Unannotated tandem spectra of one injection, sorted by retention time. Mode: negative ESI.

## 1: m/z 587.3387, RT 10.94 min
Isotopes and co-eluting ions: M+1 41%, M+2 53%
534.352 [0.368]
533.349 [1.000]
126.905 [0.268]
112.986 [0.430]

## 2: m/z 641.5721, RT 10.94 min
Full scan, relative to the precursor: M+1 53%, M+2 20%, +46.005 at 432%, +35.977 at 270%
641.572 [1.000]
312.289 [0.254]
244.980 [0.098]
126.904 [0.226]

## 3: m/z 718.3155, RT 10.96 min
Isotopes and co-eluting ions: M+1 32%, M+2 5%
313.294 [0.222]
312.291 [1.000]

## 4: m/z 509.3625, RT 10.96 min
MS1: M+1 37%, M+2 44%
451.447 [0.500]
447.347 [1.000]

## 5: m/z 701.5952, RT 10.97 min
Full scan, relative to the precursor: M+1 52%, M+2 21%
643.576 [0.102]
642.673 [0.024]
642.575 [0.548]
641.574 [1.000]
641.536 [0.036]
456.272 [0.022]
312.292 [0.107]
126.905 [0.089]

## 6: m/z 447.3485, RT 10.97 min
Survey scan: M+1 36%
447.347 [0.776]
433.264 [0.555]
363.185 [1.000]

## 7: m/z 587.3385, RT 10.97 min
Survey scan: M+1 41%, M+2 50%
534.354 [0.460]
533.352 [1.000]
112.986 [0.500]

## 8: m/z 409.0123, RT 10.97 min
407.265 [0.387]
391.227 [0.220]
390.252 [0.272]
389.257 [1.000]

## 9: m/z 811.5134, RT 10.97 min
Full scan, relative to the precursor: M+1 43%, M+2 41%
811.511 [1.000]
126.905 [0.697]

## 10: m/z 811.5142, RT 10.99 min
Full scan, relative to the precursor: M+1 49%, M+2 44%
811.515 [1.000]
126.906 [0.398]

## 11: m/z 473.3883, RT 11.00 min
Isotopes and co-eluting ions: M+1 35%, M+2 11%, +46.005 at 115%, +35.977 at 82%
473.385 [1.000]
458.358 [0.047]
387.276 [0.077]
219.089 [0.060]

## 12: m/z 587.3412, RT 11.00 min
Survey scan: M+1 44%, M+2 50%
534.364 [0.145]
533.349 [1.000]
255.234 [0.255]
139.075 [0.181]
126.906 [0.152]
112.986 [0.177]

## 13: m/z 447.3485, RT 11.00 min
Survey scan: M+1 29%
447.354 [0.337]
433.263 [0.589]
419.356 [0.182]
363.186 [1.000]

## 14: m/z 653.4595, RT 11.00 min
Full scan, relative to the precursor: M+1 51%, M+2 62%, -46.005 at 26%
484.300 [0.359]
352.284 [0.351]
313.298 [0.420]
313.289 [0.321]
312.289 [1.000]
280.983 [0.336]
126.906 [0.351]
118.994 [0.466]
112.986 [0.313]

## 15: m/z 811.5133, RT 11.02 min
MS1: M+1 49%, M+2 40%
811.515 [1.000]
330.297 [0.086]
329.287 [0.066]
126.905 [0.345]

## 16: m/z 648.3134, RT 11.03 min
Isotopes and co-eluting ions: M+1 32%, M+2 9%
126.904 [1.000]

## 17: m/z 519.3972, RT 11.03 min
475.386 [0.072]
474.390 [0.444]
473.384 [1.000]
329.286 [0.051]
220.092 [0.089]
219.086 [0.081]

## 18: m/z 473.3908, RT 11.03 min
473.385 [1.000]
457.355 [0.031]
387.275 [0.058]
220.087 [0.066]

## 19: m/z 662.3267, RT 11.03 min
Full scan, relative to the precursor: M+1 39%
618.485 [0.289]
617.483 [1.000]
602.452 [0.205]
601.447 [0.565]
532.365 [0.199]
531.376 [0.336]
363.186 [0.613]
237.864 [0.110]

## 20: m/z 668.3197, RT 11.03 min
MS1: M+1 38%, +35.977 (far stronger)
620.477 [0.209]
533.354 [0.313]
331.060 [0.254]
299.044 [0.224]
126.906 [1.000]

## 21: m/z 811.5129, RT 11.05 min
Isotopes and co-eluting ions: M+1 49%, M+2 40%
811.514 [1.000]
763.612 [0.093]
683.369 [0.095]
255.232 [0.174]
126.906 [0.212]

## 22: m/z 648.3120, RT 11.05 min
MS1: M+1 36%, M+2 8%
171.105 [1.000]

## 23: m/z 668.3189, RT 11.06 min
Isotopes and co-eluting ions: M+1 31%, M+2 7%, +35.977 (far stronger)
533.346 [0.602]
312.290 [0.636]
126.906 [1.000]

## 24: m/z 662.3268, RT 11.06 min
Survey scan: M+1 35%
644.554 [0.078]
618.489 [0.288]
617.480 [1.000]
601.451 [0.383]
531.373 [0.403]
363.184 [0.387]

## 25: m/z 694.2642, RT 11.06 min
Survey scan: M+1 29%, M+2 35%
126.906 [1.000]

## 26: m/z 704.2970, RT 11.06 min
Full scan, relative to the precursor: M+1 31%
702.543 [0.091]
645.568 [0.102]
644.576 [0.174]
643.577 [0.631]
642.576 [1.000]
641.570 [0.203]
313.298 [0.157]
312.289 [0.602]
230.833 [0.112]
126.904 [0.150]

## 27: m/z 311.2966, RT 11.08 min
311.297 [1.000]
264.272 [0.297]

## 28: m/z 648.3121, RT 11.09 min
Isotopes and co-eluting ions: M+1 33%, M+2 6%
112.983 [1.000]

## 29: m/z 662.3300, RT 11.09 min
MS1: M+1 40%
618.483 [0.335]
617.481 [1.000]
602.456 [0.173]
601.445 [0.387]
531.374 [0.375]
364.178 [0.175]
363.185 [0.383]
253.216 [0.080]
126.906 [0.095]
116.928 [0.125]

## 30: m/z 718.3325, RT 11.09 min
599.284 [0.023]
578.264 [0.026]
314.301 [0.026]
313.294 [0.282]
312.291 [1.000]

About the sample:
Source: Asparagopsis taxiformis
Acquired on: Bruker timsTOF
Sampling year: 2022
Time: Fall
Material: gametophyte thalli
Run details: site: Bat galim; temp: 26
Data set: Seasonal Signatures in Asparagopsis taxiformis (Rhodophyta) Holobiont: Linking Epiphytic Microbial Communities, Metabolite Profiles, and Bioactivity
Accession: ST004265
